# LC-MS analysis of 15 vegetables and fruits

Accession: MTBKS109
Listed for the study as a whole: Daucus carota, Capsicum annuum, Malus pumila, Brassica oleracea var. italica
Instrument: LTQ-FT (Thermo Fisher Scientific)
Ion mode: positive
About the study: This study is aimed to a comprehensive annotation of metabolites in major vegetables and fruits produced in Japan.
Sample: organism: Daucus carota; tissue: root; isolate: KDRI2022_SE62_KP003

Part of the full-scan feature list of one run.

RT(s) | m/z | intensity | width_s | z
5981 | 556.442 | 2.0e4 | 25 | -
5981 | 967.410 | 2.0e4 | 43 | -
5981 | 615.791 | 2.0e4 | 95 | -
5981 | 846.077 | 1.6e4 | 43 | -
5981 | 834.615 | 1.6e4 | 19 | -
5981 | 670.711 | 1.5e4 | 36 | -
5981 | 674.595 | 1.4e4 | 14 | -
5981 | 297.242 | 1.2e4 | 31 | -
5981 | 570.457 | 1.2e4 | 43 | -
5981 | 281.247 | 7.7e3 | 56 | -
5985 | 747.519 | 4.5e4 | 66 | -
5985 | 966.114 | 1.3e4 | 46 | -
5985 | 311.314 | 1.2e4 | 15 | -
5985 | 581.402 | 1.2e4 | 27 | -
5989 | 366.241 | 8.0e3 | 70 | -
6001 | 512.418 | 2.6e4 | 21 | -
6001 | 494.293 | 8.4e3 | 87 | -
6005 | 961.844 | 5.5e4 | 25 | -
6005 | 355.284 | 5.5e4 | 19 | -
6005 | 337.273 | 2.7e4 | 28 | -
6005 | 426.231 | 8.3e3 | 53 | -
6012 | 694.496 | 4.7e4 | 234 | 1
6012 | 350.267 | 1.2e4 | 57 | -
6012 | 328.321 | 1.0e4 | 38 | -
6012 | 540.294 | 5.6e3 | 42 | -
6017 | 468.390 | 4.6e4 | 17 | -
6017 | 613.691 | 2.1e4 | 46 | -
6017 | 746.564 | 9.6e3 | 68 | -
6021 | 613.813 | 2.9e4 | 50 | -
6021 | 198.185 | 1.9e4 | 192 | -
6021 | 878.650 | 1.6e4 | 23 | -
6025 | 843.094 | 3.7e4 | 74 | -
6025 | 345.282 | 3.5e4 | 75 | -
6025 | 749.423 | 1.4e4 | 33 | -
6025 | 392.226 | 1.4e4 | 28 | -
6025 | 522.298 | 1.2e4 | 33 | -
6028 | 424.363 | 3.9e4 | 13 | -
6028 | 834.615 | 3.7e4 | 25 | -
6028 | 540.302 | 1.4e4 | 33 | -
6028 | 398.239 | 1.3e4 | 33 | -
6031 | 394.352 | 2.4e4 | 14 | -
6031 | 464.286 | 1.7e4 | 89 | -
6031 | 500.272 | 1.4e4 | 47 | -
6034 | 363.310 | 2.4e4 | 18 | -
6034 | 790.585 | 1.9e4 | 37 | -
6034 | 484.275 | 1.9e4 | 71 | -
6034 | 454.267 | 1.4e4 | 64 | -
6034 | 1000.272 | 1.4e4 | 48 | -
6034 | 408.222 | 9.8e3 | 132 | -
6038 | 394.247 | 3.8e4 | 21 | -
6038 | 658.516 | 2.7e4 | 79 | -
6038 | 954.859 | 1.7e4 | 96 | -
6042 | 350.326 | 2.8e4 | 37 | -
6042 | 674.481 | 2.6e4 | 107 | -
6042 | 998.292 | 2.2e4 | 80 | 1
6042 | 364.343 | 1.6e4 | 37 | -
6042 | 584.329 | 1.3e4 | 31 | -
6042 | 480.284 | 1.2e4 | 51 | -
6046 | 675.750 | 4.5e4 | 79 | -
6046 | 709.517 | 4.2e4 | 72 | 1
6046 | 355.284 | 2.6e4 | 34 | -
6046 | 628.205 | 1.4e4 | 34 | -
6046 | 938.892 | 1.3e4 | 19 | -
6049 | 407.279 | 6.1e4 | 19 | 1
6049 | 614.485 | 4.2e4 | 67 | 1
6049 | 964.822 | 2.9e4 | 101 | -
6049 | 746.556 | 1.7e4 | 37 | -
6049 | 558.317 | 1.2e4 | 49 | -
6053 | 249.206 | 3.4e4 | 152 | -
6053 | 512.298 | 1.9e4 | 38 | -
6053 | 847.067 | 1.8e4 | 56 | -
6053 | 736.566 | 1.8e4 | 26 | -
6053 | 562.955 | 1.4e4 | 26 | -
6057 | 570.459 | 5.8e4 | 70 | 1
6057 | 702.537 | 2.1e4 | 26 | -
6057 | 1122.347 | 1.3e4 | 26 | -
6057 | 428.245 | 1.2e4 | 19 | -
6061 | 391.285 | 1.5e4 | 88 | -
6061 | 542.308 | 1.1e4 | 19 | -
6061 | 424.255 | 1.0e4 | 19 | -
6065 | 336.325 | 2.4e4 | 19 | -
6065 | 568.334 | 9.8e3 | 87 | -
6068 | 526.432 | 5.2e4 | 76 | -
6068 | 466.269 | 1.4e4 | 136 | -
6072 | 468.281 | 1.1e4 | 39 | -
6080 | 377.325 | 2.3e4 | 34 | -
6080 | 378.358 | 2.1e4 | 51 | -
6080 | 494.295 | 1.7e4 | 28 | -
6080 | 751.768 | 1.6e4 | 110 | -
6080 | 239.212 | 1.3e4 | 83 | -
6080 | 490.333 | 1.1e4 | 48 | -
6080 | 391.282 | 1.1e4 | 28 | -
6080 | 420.259 | 8.7e3 | 37 | -
6084 | 450.322 | 5.2e4 | 16 | -
6084 | 750.204 | 4.6e4 | 161 | -
6084 | 405.265 | 3.8e4 | 19 | -
6084 | 422.291 | 3.1e4 | 19 | -
6084 | 748.642 | 3.0e4 | 83 | -
6084 | 955.848 | 1.2e4 | 43 | -
6084 | 484.399 | 1.1e4 | 38 | -
